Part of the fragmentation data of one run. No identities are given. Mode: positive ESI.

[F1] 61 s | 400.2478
1. [88.113,100.00]
2. [119.086,16.77]
3. [133.065,62.11]
4. [157.103,10.50]
5. [159.117,23.97]
6. [169.099,9.62]
7. [187.111,43.63]
8. [233.118,95.80]
9. [318.122,7.19]
10. [337.175,14.29]
11. [344.136,5.88]
12. [365.298,8.06]
13. [383.185,20.81]
14. [400.249,57.37]

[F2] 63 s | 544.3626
1. [88.111,12.34]
2. [104.109,0.95]
3. [125.001,0.85]
4. [184.074,6.41]
5. [185.079,0.93]
6. [457.278,0.71]
7. [457.301,1.98]
8. [509.372,1.59]
9. [509.406,1.12]
10. [526.284,0.72]
11. [526.317,1.02]
12. [526.344,1.80]
13. [527.410,0.72]
14. [544.356,100.00]

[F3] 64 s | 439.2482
1. [111.043,10.73]
2. [119.085,100.00]
3. [133.064,19.85]
4. [261.111,66.86]
5. [305.175,15.05]
6. [338.216,10.53]
7. [379.125,7.60]
8. [385.318,7.15]
9. [386.313,10.22]
10. [393.338,11.35]
11. [403.326,28.06]
12. [404.293,8.37]
13. [421.340,8.39]
14. [439.242,87.53]

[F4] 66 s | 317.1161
1. [81.072,1.67]
2. [95.085,1.20]
3. [97.104,1.85]
4. [156.143,2.31]
5. [164.152,1.30]
6. [236.243,1.61]
7. [246.228,2.88]
8. [254.255,1.59]
9. [256.963,3.96]
10. [264.239,5.24]
11. [281.245,2.02]
12. [282.251,28.66]
13. [300.262,17.42]
14. [317.114,100.00]

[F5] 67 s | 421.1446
1. [121.109,4.17]
2. [153.075,6.03]
3. [231.007,4.61]
4. [257.003,6.89]
5. [321.145,6.79]
6. [338.968,3.72]
7. [339.152,3.72]
8. [361.150,12.00]
9. [361.195,3.84]
10. [377.295,3.93]
11. [385.313,9.42]
12. [403.343,4.06]
13. [404.259,4.06]
14. [421.144,100.00]

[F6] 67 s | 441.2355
1. [59.062,35.52]
2. [89.059,14.73]
3. [119.083,31.85]
4. [284.175,23.02]
5. [321.224,42.37]
6. [323.260,15.11]
7. [377.339,48.10]
8. [381.269,18.45]
9. [387.332,57.73]
10. [405.336,100.00]
11. [423.347,45.69]
12. [424.334,60.75]
13. [424.353,19.32]
14. [441.242,79.10]

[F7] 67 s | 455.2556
1. [59.062,29.87]
2. [177.129,0.76]
3. [263.124,0.99]
4. [384.331,0.92]
5. [391.352,0.85]
6. [395.136,0.71]
7. [395.341,0.86]
8. [397.197,1.93]
9. [401.332,2.28]
10. [414.284,0.73]
11. [419.351,2.49]
12. [437.372,1.43]
13. [438.332,1.96]
14. [455.254,100.00]

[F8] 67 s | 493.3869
1. [184.074,7.86]
2. [319.256,4.60]
3. [335.138,8.24]
4. [343.254,15.50]
5. [391.360,5.09]
6. [421.358,5.29]
7. [429.385,5.33]
8. [433.158,10.71]
9. [439.350,7.23]
10. [439.360,6.55]
11. [457.360,20.06]
12. [457.381,26.44]
13. [475.383,59.44]
14. [493.386,100.00]

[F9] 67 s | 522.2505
1. [105.071,7.53]
2. [184.072,100.00]
3. [185.075,43.41]
4. [186.077,29.56]
5. [265.108,8.14]
6. [385.172,5.95]
7. [393.086,15.35]
8. [449.155,23.33]
9. [449.194,6.43]
10. [479.229,7.97]
11. [504.328,13.43]
12. [504.410,5.45]
13. [505.216,53.80]
14. [522.258,61.83]

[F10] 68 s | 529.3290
1. [59.062,4.77]
2. [88.118,1.07]
3. [133.086,2.13]
4. [388.245,1.40]
5. [458.372,3.46]
6. [469.249,1.23]
7. [470.213,2.16]
8. [476.373,4.28]
9. [476.385,4.95]
10. [494.370,2.21]
11. [494.397,7.89]
12. [511.299,2.25]
13. [512.393,21.28]
14. [529.328,100.00]

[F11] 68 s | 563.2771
1. [59.063,6.75]
2. [133.068,1.59]
3. [211.120,0.50]
4. [285.167,2.92]
5. [285.187,0.58]
6. [459.176,2.22]
7. [503.223,4.65]
8. [503.299,10.74]
9. [503.330,4.65]
10. [527.319,6.35]
11. [545.387,4.44]
12. [545.405,0.81]
13. [563.276,100.00]

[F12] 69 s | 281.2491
1. [57.073,4.75]
2. [121.028,4.52]
3. [122.033,4.82]
4. [133.066,5.03]
5. [135.078,5.07]
6. [149.022,63.13]
7. [150.026,87.84]
8. [151.027,100.00]
9. [205.084,4.81]
10. [206.089,6.70]
11. [207.089,12.93]
12. [245.228,4.50]
13. [263.241,8.40]
14. [281.248,21.88]

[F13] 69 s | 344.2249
1. [98.983,8.31]
2. [135.045,6.09]
3. [174.992,5.67]
4. [251.001,7.26]
5. [267.229,6.76]
6. [277.212,6.91]
7. [295.227,14.26]
8. [309.275,10.87]
9. [327.004,13.70]
10. [327.079,100.00]
11. [327.193,5.00]
12. [327.254,10.43]
13. [327.290,5.94]
14. [344.225,62.55]

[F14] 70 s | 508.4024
1. [223.172,13.77]
2. [230.249,12.48]
3. [249.188,9.09]
4. [341.250,8.51]
5. [357.279,13.79]
6. [359.257,15.33]
7. [377.276,14.06]
8. [391.277,7.98]
9. [403.360,15.48]
10. [427.358,9.07]
11. [437.342,34.01]
12. [455.351,33.42]
13. [473.359,97.56]
14. [491.375,100.00]

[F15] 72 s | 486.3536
1. [88.112,36.08]
2. [305.245,5.58]
3. [317.285,8.85]
4. [391.360,8.98]
5. [397.346,12.63]
6. [405.372,41.43]
7. [415.354,68.90]
8. [433.369,72.75]
9. [451.339,12.98]
10. [451.375,55.37]
11. [468.363,6.14]
12. [469.263,17.68]
13. [469.387,60.21]
14. [486.356,100.00]

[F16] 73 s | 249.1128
1. [77.040,2.30]
2. [79.054,3.16]
3. [99.047,2.65]
4. [105.071,16.21]
5. [133.066,100.00]
6. [143.089,2.66]
7. [151.072,7.75]
8. [159.122,2.05]
9. [166.136,2.48]
10. [231.099,5.69]
11. [249.113,38.65]

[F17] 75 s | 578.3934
1. [184.073,13.24]
2. [502.329,5.33]
3. [520.341,100.00]
4. [578.396,18.24]

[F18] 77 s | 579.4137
1. [184.073,10.50]
2. [185.076,2.79]
3. [301.141,13.13]
4. [503.333,4.24]
5. [520.340,11.72]
6. [521.345,100.00]

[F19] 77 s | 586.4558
1. [59.064,0.73]
2. [89.062,2.17]
3. [133.086,3.81]
4. [177.113,2.89]
5. [199.216,0.70]
6. [291.250,0.97]
7. [299.133,1.89]
8. [300.142,3.08]
9. [308.231,0.75]
10. [415.257,14.93]
11. [504.302,1.03]
12. [551.414,1.16]
13. [569.432,5.98]
14. [586.450,100.00]

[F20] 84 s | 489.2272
1. [59.063,15.54]
2. [105.072,3.45]
3. [119.050,1.30]
4. [303.231,1.42]
5. [321.239,1.69]
6. [416.215,2.84]
7. [416.245,1.03]
8. [418.371,1.35]
9. [431.172,1.73]
10. [436.366,1.57]
11. [471.366,1.96]
12. [472.295,3.12]
13. [472.338,1.91]
14. [489.229,100.00]

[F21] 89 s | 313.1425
1. [65.038,2.93]
2. [91.055,98.68]
3. [121.030,5.40]
4. [149.023,100.00]
5. [170.081,3.90]
6. [205.086,37.28]
7. [239.080,2.31]
8. [253.139,4.76]
9. [253.211,10.19]
10. [281.248,9.47]
11. [295.204,4.40]
12. [295.238,12.11]
13. [296.222,3.67]
14. [313.144,54.98]

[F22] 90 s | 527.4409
1. [59.062,19.68]
2. [184.071,4.96]
3. [467.262,1.90]
4. [484.261,1.93]
5. [486.278,2.90]
6. [498.276,3.43]
7. [502.317,1.97]
8. [510.312,2.73]
9. [510.393,3.47]
10. [518.307,8.46]
11. [518.325,5.14]
12. [519.318,4.00]
13. [520.338,3.00]
14. [527.444,100.00]

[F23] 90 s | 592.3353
1. [104.106,3.06]
2. [277.216,2.91]
3. [279.233,1.78]
4. [409.272,2.31]
5. [459.263,2.38]
6. [518.309,3.10]
7. [518.338,2.29]
8. [533.267,29.93]
9. [534.292,5.36]
10. [534.313,1.95]
11. [557.439,2.59]
12. [557.463,4.88]
13. [575.414,1.95]
14. [592.337,100.00]

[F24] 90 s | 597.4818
1. [59.062,7.35]
2. [184.073,11.15]
3. [319.113,4.68]
4. [496.340,56.59]
5. [497.326,2.45]
6. [497.341,4.71]
7. [512.202,2.42]
8. [518.325,3.35]
9. [535.292,6.12]
10. [562.315,2.33]
11. [580.173,2.86]
12. [580.193,3.08]
13. [580.450,2.58]
14. [597.478,100.00]

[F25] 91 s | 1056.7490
1. [459.251,5.14]
2. [518.322,100.00]
3. [1056.751,73.83]

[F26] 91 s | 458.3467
1. [121.064,7.60]
2. [133.087,6.52]
3. [165.088,7.15]
4. [263.242,5.38]
5. [281.251,4.64]
6. [291.232,6.39]
7. [315.181,39.43]
8. [377.337,8.14]
9. [400.344,7.87]
10. [405.331,4.89]
11. [423.351,8.59]
12. [441.244,9.57]
13. [441.319,85.16]
14. [458.348,100.00]

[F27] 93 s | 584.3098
1. [86.099,0.80]
2. [104.107,3.10]
3. [184.073,3.00]
4. [421.231,3.07]
5. [478.338,0.81]
6. [479.334,1.71]
7. [496.347,6.07]
8. [497.345,25.34]
9. [518.322,1.45]
10. [524.324,1.14]
11. [525.239,15.03]
12. [549.454,2.47]
13. [567.461,1.46]
14. [584.314,100.00]

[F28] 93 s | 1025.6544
1. [459.259,1.89]
2. [496.338,2.12]
3. [497.346,3.64]
4. [498.347,1.65]
5. [502.349,1.87]
6. [518.322,13.50]
7. [519.326,3.78]
8. [530.323,3.32]
9. [534.301,4.02]
10. [535.292,2.73]
11. [568.328,1.36]
12. [1013.661,11.00]
13. [1014.652,2.13]
14. [1025.665,100.00]

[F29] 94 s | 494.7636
1. [137.140,17.14]
2. [183.047,14.85]
3. [184.073,100.00]
4. [434.238,45.73]
5. [459.329,23.53]
6. [459.408,23.53]
7. [476.306,39.91]
8. [476.386,78.71]
9. [476.403,23.96]
10. [477.388,75.93]
11. [477.400,23.98]
12. [478.220,24.00]
13. [478.311,40.00]
14. [478.329,36.02]

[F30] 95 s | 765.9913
1. [104.108,2.21]
2. [459.250,20.40]
3. [518.324,100.00]
4. [519.324,8.15]
5. [765.993,32.50]

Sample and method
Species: Homo sapiens
Sample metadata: clinical group: Pre-diabetic; method: reversed-phase LC-MS QTOF positive mode; material: plasma; neuropathy: no neuropathy
Study: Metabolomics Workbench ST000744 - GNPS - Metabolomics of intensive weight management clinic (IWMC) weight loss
